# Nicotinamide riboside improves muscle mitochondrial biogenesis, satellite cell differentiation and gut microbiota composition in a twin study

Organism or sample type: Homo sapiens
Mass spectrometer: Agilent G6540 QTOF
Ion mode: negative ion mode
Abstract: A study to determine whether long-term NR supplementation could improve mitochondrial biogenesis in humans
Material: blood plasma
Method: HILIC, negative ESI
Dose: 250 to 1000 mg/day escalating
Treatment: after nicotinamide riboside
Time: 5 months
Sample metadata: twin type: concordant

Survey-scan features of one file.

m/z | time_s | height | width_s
438.996 | 249 | 1.2e3 | 4
276.993 | 250 | 1.3e3 | 31
600.997 | 250 | 1.3e3 | 18
434.996 | 250 | 1.2e3 | 12
203.083 | 252 | 2.1e3 | 3
194.989 | 253 | 2.0e3 | 46
308.997 | 253 | 1.6e3 | 15
550.998 | 253 | 1.2e3 | 43
769.006 | 254 | 1.2e3 | 12
91.004 | 262 | 7.5e3 | 75
244.988 | 262 | 2.0e3 | 54
434.997 | 263 | 1.2e3 | 7
128.035 | 268 | 2.6e3 | 4
490.992 | 270 | 1.2e3 | 10
144.992 | 273 | 1.3e3 | 53
264.992 | 273 | 1.4e3 | 5
588.898 | 275 | 4.3e3 | 13
180.973 | 276 | 6.2e3 | 7
112.986 | 277 | 4.5e4 | 7
316.949 | 277 | 8.5e3 | 7
384.936 | 277 | 6.1e3 | 8
248.961 | 277 | 1.1e4 | 7
1132.795 | 277 | 1.6e3 | 10
520.911 | 278 | 4.9e3 | 12
452.923 | 279 | 5.4e3 | 12
928.836 | 280 | 1.9e3 | 10
656.885 | 280 | 3.0e3 | 12
1064.811 | 281 | 1.9e3 | 7
996.821 | 281 | 1.6e3 | 10
1200.783 | 281 | 1.5e3 | 9
1268.775 | 281 | 1.3e3 | 6
860.847 | 282 | 1.9e3 | 10
724.873 | 282 | 2.7e3 | 13
792.860 | 283 | 2.1e3 | 12
264.992 | 283 | 1.2e3 | 5
294.984 | 287 | 1.3e3 | 9
302.995 | 296 | 1.6e3 | 6
235.009 | 296 | 1.2e3 | 4
167.022 | 296 | 1.1e4 | 4
335.050 | 296 | 7.1e3 | 3
357.031 | 296 | 3.8e3 | 2
400.994 | 296 | 1.2e3 | 10
180.974 | 301 | 1.6e3 | 7
248.961 | 301 | 4.1e3 | 32
339.004 | 302 | 1.2e3 | 10
244.987 | 303 | 1.4e3 | 31
326.990 | 313 | 1.4e3 | 38
358.995 | 314 | 1.4e3 | 24
276.993 | 316 | 1.6e3 | 24
344.984 | 316 | 1.3e3 | 27
418.990 | 316 | 1.2e3 | 6
113.989 | 317 | 1.4e3 | 20
217.030 | 317 | 5.3e3 | 19
426.992 | 318 | 1.2e3 | 9
376.990 | 318 | 1.2e3 | 24
179.056 | 319 | 2.3e4 | 15
259.000 | 319 | 1.5e3 | 18
450.994 | 319 | 1.2e3 | 12
373.004 | 319 | 1.2e3 | 5
293.050 | 320 | 2.3e4 | 18
161.046 | 320 | 2.8e3 | 14
194.989 | 320 | 2.4e3 | 18
374.991 | 320 | 1.7e3 | 18
143.035 | 320 | 1.5e3 | 13
244.989 | 320 | 1.5e3 | 7
408.994 | 320 | 1.4e3 | 33
300.992 | 320 | 1.4e3 | 10
226.066 | 320 | 1.3e3 | 13
112.986 | 320 | 4.2e4 | 21
440.996 | 320 | 1.4e3 | 28
215.033 | 321 | 1.4e4 | 19
162.983 | 322 | 2.3e3 | 23
144.992 | 323 | 2.4e3 | 21
119.035 | 323 | 2.7e3 | 17
180.060 | 323 | 2.2e3 | 15
226.997 | 323 | 1.3e3 | 22
522.998 | 323 | 1.2e3 | 43
390.998 | 324 | 1.6e3 | 23
244.988 | 324 | 1.6e3 | 17
356.995 | 325 | 1.4e3 | 21
225.062 | 326 | 1.1e4 | 15
89.025 | 326 | 3.7e3 | 15
308.998 | 326 | 1.6e3 | 21
366.110 | 326 | 1.4e3 | 13
367.106 | 326 | 4.3e3 | 13
264.073 | 326 | 1.9e3 | 14
84.009 | 326 | 1.5e3 | 12
294.985 | 328 | 1.5e3 | 37
124.007 | 331 | 6.0e3 | 2
271.003 | 331 | 1.4e3 | 4
316.948 | 338 | 1.3e3 | 4
384.936 | 338 | 1.2e3 | 2
180.975 | 339 | 1.8e3 | 4
244.987 | 348 | 1.3e3 | 23
294.985 | 353 | 1.2e3 | 28
472.998 | 354 | 1.2e3 | 46
118.051 | 356 | 3.5e3 | 3
186.038 | 356 | 1.4e3 | 2
264.993 | 358 | 1.4e3 | 39
244.989 | 364 | 1.2e3 | 6
170.991 | 365 | 1.9e3 | 6
350.991 | 368 | 1.2e3 | 7
313.113 | 376 | 2.9e3 | 3
326.990 | 376 | 1.5e3 | 17
145.062 | 376 | 2.0e4 | 3
213.049 | 376 | 1.5e3 | 4
231.932 | 378 | 2.7e3 | 25
138.985 | 382 | 3.5e3 | 10
187.942 | 383 | 1.5e3 | 8
1037.021 | 384 | 2.8e3 | 6
712.996 | 384 | 2.5e3 | 10
343.996 | 384 | 2.5e4 | 7
691.012 | 384 | 5.0e3 | 7
342.000 | 384 | 1.8e3 | 7
1059.005 | 384 | 1.6e3 | 7
690.005 | 385 | 3.3e3 | 6
689.003 | 385 | 1.8e3 | 9
1036.016 | 385 | 1.8e3 | 6
366.989 | 388 | 1.4e3 | 19
244.986 | 389 | 1.3e3 | 19
324.991 | 392 | 1.2e3 | 14
344.997 | 397 | 1.2e3 | 5
154.062 | 417 | 3.9e3 | 4
173.104 | 427 | 1.3e3 | 2
268.986 | 452 | 1.2e3 | 19
318.984 | 453 | 1.2e3 | 14
158.979 | 454 | 1.5e3 | 4
348.997 | 459 | 1.3e3 | 6
347.002 | 460 | 1.8e3 | 2
406.996 | 461 | 1.3e3 | 5
216.909 | 475 | 1.8e3 | 5
194.928 | 475 | 2.1e4 | 3
96.960 | 475 | 8.0e3 | 4
196.924 | 475 | 1.9e3 | 3
174.956 | 486 | 2.8e3 | 7
304.914 | 486 | 2.5e3 | 7
434.871 | 486 | 2.0e3 | 5
538.831 | 487 | 1.3e3 | 4
134.865 | 504 | 1.2e3 | 3
356.997 | 519 | 1.3e3 | 15
440.998 | 521 | 1.2e3 | 34
356.997 | 533 | 1.2e3 | 13
326.990 | 544 | 1.3e3 | 13
396.996 | 557 | 1.3e3 | 4
350.989 | 558 | 1.3e3 | 3
416.999 | 564 | 1.3e3 | 2
356.997 | 576 | 1.2e3 | 24
294.987 | 593 | 1.2e3 | 6
264.992 | 608 | 1.3e3 | 45
482.999 | 626 | 1.2e3 | 19
194.989 | 626 | 2.8e3 | 32
244.987 | 626 | 2.2e3 | 35
102.976 | 628 | 1.2e3 | 27
180.974 | 633 | 1.2e3 | 13
944.942 | 643 | 1.6e3 | 5
994.940 | 646 | 2.0e3 | 6
244.989 | 656 | 1.3e3 | 6
502.999 | 656 | 1.2e3 | 23
386.994 | 658 | 1.2e3 | 6
356.996 | 658 | 1.2e3 | 12
432.995 | 659 | 1.2e3 | 8
262.994 | 659 | 1.2e3 | 26
314.993 | 659 | 1.2e3 | 12
350.992 | 661 | 1.8e3 | 75
462.998 | 661 | 1.2e3 | 9
473.001 | 661 | 1.3e3 | 18
341.001 | 661 | 1.2e3 | 13
386.991 | 662 | 1.3e3 | 7
568.999 | 662 | 1.3e3 | 14
356.998 | 662 | 1.2e3 | 6
604.999 | 663 | 1.2e3 | 37
444.995 | 664 | 1.4e3 | 10
318.987 | 665 | 1.2e3 | 19
392.992 | 666 | 1.4e3 | 39
430.995 | 666 | 1.2e3 | 48
470.992 | 667 | 1.4e3 | 10
368.993 | 667 | 1.3e3 | 6
400.992 | 667 | 1.2e3 | 18
384.994 | 667 | 1.5e3 | 64
394.996 | 668 | 1.3e3 | 5
627.000 | 668 | 1.2e3 | 40
230.987 | 668 | 1.2e3 | 43
699.000 | 668 | 1.2e3 | 40
684.997 | 669 | 1.2e3 | 5
545.000 | 669 | 1.2e3 | 9
396.994 | 669 | 1.2e3 | 24
466.994 | 670 | 1.3e3 | 10
498.993 | 670 | 1.2e3 | 4
431.000 | 670 | 1.2e3 | 7
524.996 | 670 | 1.2e3 | 24
259.001 | 670 | 1.2e3 | 16
402.999 | 671 | 1.5e3 | 11
482.994 | 671 | 1.3e3 | 46
492.994 | 671 | 1.3e3 | 52
476.994 | 671 | 1.2e3 | 28
619.002 | 672 | 1.3e3 | 26
580.999 | 672 | 1.2e3 | 42
745.001 | 672 | 1.2e3 | 35
390.999 | 673 | 1.7e3 | 73
488.996 | 673 | 1.5e3 | 25
